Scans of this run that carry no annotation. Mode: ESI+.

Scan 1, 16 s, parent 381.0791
#1 {76.0220, 8}
#2 {109.1162, 6}
#3 {179.0490, 9}
#4 {181.9801, 9}
#5 {182.9381, 6}
#6 {288.9835, 25}
#7 {306.9927, 13}
#8 {308.0917, 8}
#9 {314.8075, 7}
#10 {381.0786, 100}

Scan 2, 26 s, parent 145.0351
#1 {84.9599, 15}
#2 {97.0078, 4}
#3 {121.9661, 14}
#4 {122.0192, 100}
#5 {126.9556, 8}

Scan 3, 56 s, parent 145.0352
#1 {84.9597, 13}
#2 {97.0078, 7}
#3 {118.9674, 4}
#4 {121.9660, 17}
#5 {122.0193, 100}
#6 {126.9556, 6}

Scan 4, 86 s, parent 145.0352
#1 {84.9597, 17}
#2 {104.0088, 5}
#3 {118.9670, 4}
#4 {121.9663, 11}
#5 {122.0191, 100}
#6 {126.9555, 7}

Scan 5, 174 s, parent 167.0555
#1 {84.9598, 100}
#2 {102.9702, 14}
#3 {142.9667, 8}
#4 {149.0450, 32}
#5 {151.0241, 9}
#6 {167.0554, 75}

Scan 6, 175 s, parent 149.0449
#1 {71.9296, 23}
#2 {72.9373, 7}
#3 {73.0472, 12}
#4 {89.9399, 79}
#5 {91.0574, 16}
#6 {107.9504, 62}
#7 {122.0193, 7}
#8 {125.9610, 53}
#9 {130.9664, 100}
#10 {149.0448, 82}

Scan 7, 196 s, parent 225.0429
#1 {54.0608, 4}
#2 {58.8966, 4}
#3 {91.0541, 5}
#4 {170.2182, 5}
#5 {184.1331, 10}
#6 {225.0429, 100}

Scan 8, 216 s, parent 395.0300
#1 {349.0279, 14}
#2 {352.0153, 6}
#3 {367.0384, 100}
#4 {370.0247, 7}
#5 {385.0492, 67}

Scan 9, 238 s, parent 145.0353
#1 {84.9598, 14}
#2 {97.0077, 6}
#3 {104.0087, 4}
#4 {121.9663, 13}
#5 {122.0193, 100}

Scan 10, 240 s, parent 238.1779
#1 {65.9460, 5}
#2 {82.0695, 4}
#3 {84.9596, 18}
#4 {104.0872, 5}
#5 {146.8132, 5}
#6 {186.9830, 5}
#7 {193.8541, 5}
#8 {223.1753, 4}
#9 {238.1779, 100}

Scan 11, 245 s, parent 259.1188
#1 {96.9490, 4}
#2 {131.8460, 4}
#3 {134.1382, 4}
#4 {153.8349, 5}
#5 {166.9468, 5}
#6 {194.9410, 17}
#7 {243.0871, 10}
#8 {244.0954, 19}
#9 {259.1183, 100}

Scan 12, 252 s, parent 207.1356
#1 {59.9033, 6}
#2 {75.0740, 6}
#3 {84.9598, 100}
#4 {102.9707, 14}
#5 {113.8799, 6}
#6 {115.9642, 70}
#7 {125.9863, 12}
#8 {143.9968, 26}
#9 {149.0599, 27}
#10 {207.1360, 93}

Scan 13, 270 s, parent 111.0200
#1 {70.9421, 6}
#2 {70.9582, 8}
#3 {87.0042, 7}
#4 {88.0043, 100}
#5 {89.0020, 23}
#6 {97.0096, 39}
#7 {98.0072, 7}

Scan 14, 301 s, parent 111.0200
#1 {70.9420, 7}
#2 {70.9581, 6}
#3 {87.0041, 15}
#4 {88.0042, 100}
#5 {89.0019, 23}
#6 {97.0095, 33}
#7 {98.0072, 8}

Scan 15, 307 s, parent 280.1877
#1 {104.8547, 6}
#2 {156.8913, 6}
#3 {174.9007, 23}
#4 {192.9114, 38}
#5 {210.9221, 7}
#6 {232.9372, 7}
#7 {239.8895, 6}
#8 {257.8767, 12}
#9 {260.1628, 6}
#10 {280.1874, 100}

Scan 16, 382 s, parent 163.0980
#1 {72.9375, 29}
#2 {80.9304, 12}
#3 {90.9477, 13}
#4 {100.0242, 12}
#5 {105.0334, 30}
#6 {113.9636, 100}
#7 {121.9567, 31}
#8 {131.9745, 31}
#9 {140.9727, 21}
#10 {163.0981, 64}

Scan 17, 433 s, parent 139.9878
#1 {57.9353, 16}
#2 {74.0967, 6}
#3 {98.9613, 10}
#4 {116.9719, 100}
#5 {139.9879, 5}

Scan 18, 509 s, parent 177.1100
#1 {88.0217, 11}
#2 {94.9002, 19}
#3 {118.9672, 7}
#4 {119.0493, 20}
#5 {135.9265, 49}
#6 {136.0503, 7}
#7 {136.0870, 23}
#8 {153.9369, 100}
#9 {153.9807, 8}
#10 {171.9481, 8}

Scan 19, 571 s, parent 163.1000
#1 {72.9375, 18}
#2 {90.9480, 7}
#3 {105.0337, 22}
#4 {113.9636, 60}
#5 {122.0713, 8}
#6 {131.9741, 7}
#7 {152.0672, 5}
#8 {163.0982, 100}

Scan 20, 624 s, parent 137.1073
#1 {109.0762, 7}
#2 {137.1074, 100}

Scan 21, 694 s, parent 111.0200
#1 {70.0654, 14}
#2 {88.0042, 100}
#3 {89.0020, 27}
#4 {97.0096, 40}
#5 {98.0071, 13}

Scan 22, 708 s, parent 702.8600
#1 {90.9767, 61}
#2 {158.9647, 61}
#3 {226.9516, 100}
#4 {334.7604, 6}
#5 {346.0896, 6}
#6 {362.9265, 7}
#7 {440.9716, 7}

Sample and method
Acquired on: Q Exactive
Run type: blank
Data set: ABX 3D Mouse Plates 22-28
